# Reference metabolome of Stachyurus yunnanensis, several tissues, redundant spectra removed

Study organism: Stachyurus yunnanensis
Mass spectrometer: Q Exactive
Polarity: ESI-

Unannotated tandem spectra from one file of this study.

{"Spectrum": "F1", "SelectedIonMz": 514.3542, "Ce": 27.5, "data": [[352.5954, 51], [324.9498, 52], [164.8197, 46], [129.2112, 49], [98.2259, 63], [91.5300, 44], [88.5827, 49], [81.3428, 46], [78.2228, 50], [70.3304, 100], [51.5729, 50]]}

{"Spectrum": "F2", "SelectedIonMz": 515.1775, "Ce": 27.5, "data": [[515.1746, 65], [363.1664, 36], [303.1451, 30], [243.1243, 12], [225.1136, 19], [201.1134, 100], [183.1029, 26], [169.0144, 85], [139.1131, 46], [125.0246, 63], [123.0088, 17], [101.0243, 12], [71.0139, 11], [59.0138, 31]]}

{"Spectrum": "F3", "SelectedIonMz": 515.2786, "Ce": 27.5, "data": [[515.2781, 100], [479.2995, 5], [421.4090, 6], [353.1040, 6], [345.9720, 5], [301.0001, 12], [169.0146, 15], [168.0071, 7], [125.0248, 11], [124.0165, 9], [123.0086, 11], [121.0299, 17], [59.0138, 6]]}

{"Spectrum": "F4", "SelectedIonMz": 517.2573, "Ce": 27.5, "data": [[126.1600, 31], [102.5542, 29], [102.5446, 31], [90.1971, 38], [85.3221, 29], [78.4346, 28], [71.6777, 32], [69.9492, 100], [65.2759, 32], [64.4846, 32], [51.3258, 27]]}

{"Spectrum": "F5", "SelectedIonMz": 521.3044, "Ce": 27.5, "data": [[521.3005, 100], [275.2893, 18], [275.0794, 17], [271.0705, 16], [261.7529, 15], [247.8512, 15], [242.1572, 14], [209.1184, 16], [78.0670, 12], [61.9883, 15], [59.0138, 13]]}

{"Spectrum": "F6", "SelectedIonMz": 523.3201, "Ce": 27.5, "data": [[387.6880, 100], [255.3143, 88], [180.2591, 89], [155.7138, 86], [113.4553, 91], [99.7777, 74], [75.9065, 89], [66.1797, 71], [65.6687, 77], [65.2326, 87]]}

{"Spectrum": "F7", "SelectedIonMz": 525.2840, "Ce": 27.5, "data": [[506.0286, 90], [355.4816, 72], [311.4026, 74], [169.7520, 70], [157.4992, 100], [73.0548, 75]]}

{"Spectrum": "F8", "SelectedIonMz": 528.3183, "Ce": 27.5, "data": [[61.9883, 100], [59.0138, 3]]}

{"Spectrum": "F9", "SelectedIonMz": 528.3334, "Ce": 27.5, "data": [[485.3301, 100], [459.0679, 70], [195.2336, 72], [167.1499, 70], [161.1936, 71], [61.9883, 71]]}

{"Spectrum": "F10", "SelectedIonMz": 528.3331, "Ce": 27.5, "data": [[485.3273, 100], [250.1774, 21], [220.9564, 20], [190.8222, 21], [168.9593, 19]]}

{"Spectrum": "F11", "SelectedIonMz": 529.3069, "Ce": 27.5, "data": [[529.3066, 100], [508.4290, 2], [472.3490, 4], [471.3485, 67], [374.3199, 2], [152.9955, 5], [120.1469, 2], [96.9603, 20], [78.9589, 4], [70.0570, 5], [70.0537, 2]]}

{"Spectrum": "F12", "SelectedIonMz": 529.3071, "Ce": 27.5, "data": [[529.3068, 100], [472.3523, 6], [471.3484, 70], [431.2196, 1], [194.9012, 1], [152.9962, 4], [96.9602, 25], [78.9590, 4]]}

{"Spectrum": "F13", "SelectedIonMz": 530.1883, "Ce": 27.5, "data": [[96.9603, 2], [61.9883, 100]]}

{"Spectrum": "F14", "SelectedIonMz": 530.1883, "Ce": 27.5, "data": [[96.9603, 2], [61.9883, 100]]}

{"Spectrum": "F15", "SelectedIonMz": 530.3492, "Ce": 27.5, "data": [[530.3535, 100], [182.7054, 40], [145.6749, 40], [144.6400, 39], [108.3912, 41], [93.2632, 45], [73.1786, 41], [70.0855, 85], [63.7160, 41], [53.1888, 41]]}

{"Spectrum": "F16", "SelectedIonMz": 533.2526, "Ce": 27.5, "data": [[433.4672, 57], [370.1796, 56], [226.2478, 55], [144.9072, 53], [61.9887, 50], [59.0138, 100]]}

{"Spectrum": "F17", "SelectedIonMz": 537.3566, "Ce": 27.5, "data": [[537.3569, 58], [522.3980, 1], [456.3564, 11], [455.3535, 100], [381.0853, 1], [351.2170, 1], [227.1905, 1], [194.1535, 1], [154.0019, 1], [51.0157, 1]]}

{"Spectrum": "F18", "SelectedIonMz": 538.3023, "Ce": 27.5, "data": [[478.1017, 17], [473.3635, 100], [371.3922, 18], [211.1343, 71], [209.1189, 42], [61.9883, 26]]}

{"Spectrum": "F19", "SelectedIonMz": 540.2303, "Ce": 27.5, "data": [[61.9883, 100]]}

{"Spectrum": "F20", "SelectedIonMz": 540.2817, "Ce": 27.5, "data": [[343.0473, 1], [61.9883, 100], [59.0138, 2]]}

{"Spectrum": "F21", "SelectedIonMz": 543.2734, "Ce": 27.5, "data": [[515.2140, 81], [464.3244, 96], [348.6730, 71], [331.0167, 70], [300.9983, 77], [267.0319, 66], [248.0505, 75], [61.9883, 100]]}

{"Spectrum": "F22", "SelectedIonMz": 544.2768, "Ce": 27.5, "data": [[61.9883, 100], [59.0139, 1]]}

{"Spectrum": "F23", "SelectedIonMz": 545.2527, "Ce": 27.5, "data": [[522.1017, 39], [431.8312, 35], [309.2067, 35], [307.0462, 29], [240.1009, 32], [109.1323, 27], [71.0555, 29], [59.0138, 100]]}

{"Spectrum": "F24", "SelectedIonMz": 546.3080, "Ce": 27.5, "data": [[392.6202, 16], [306.4251, 17], [280.2442, 16], [98.2264, 25], [86.0572, 17], [73.0351, 12], [69.1332, 100], [56.4448, 14]]}

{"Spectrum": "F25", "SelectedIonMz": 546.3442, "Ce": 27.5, "data": [[503.3380, 100], [436.3653, 29], [325.9602, 25], [87.1237, 26], [76.9745, 25]]}

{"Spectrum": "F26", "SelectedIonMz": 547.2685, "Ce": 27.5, "data": [[503.1980, 100], [85.0372, 65], [85.0294, 71], [79.9900, 58]]}

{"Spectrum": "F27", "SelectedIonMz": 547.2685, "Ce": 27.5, "data": [[518.3174, 9], [517.3177, 100], [441.3025, 71], [439.2861, 71], [432.8785, 8], [313.6965, 9], [311.2231, 13], [301.1495, 9], [252.2505, 8], [209.1201, 10], [151.9726, 7]]}

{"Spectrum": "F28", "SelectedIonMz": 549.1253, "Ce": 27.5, "data": [[549.1180, 100], [489.1027, 14], [459.0934, 44], [399.0719, 40], [369.0618, 52], [343.0828, 11], [341.0663, 15], [339.0514, 12], [300.9984, 19], [157.0872, 30], [133.0297, 12], [96.9602, 42], [71.0138, 16], [59.0138, 60]]}

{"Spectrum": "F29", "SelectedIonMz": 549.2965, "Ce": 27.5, "data": [[96.9602, 100], [79.9574, 3], [78.9591, 3]]}

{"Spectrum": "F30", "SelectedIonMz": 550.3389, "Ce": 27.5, "data": [[61.9883, 100]]}
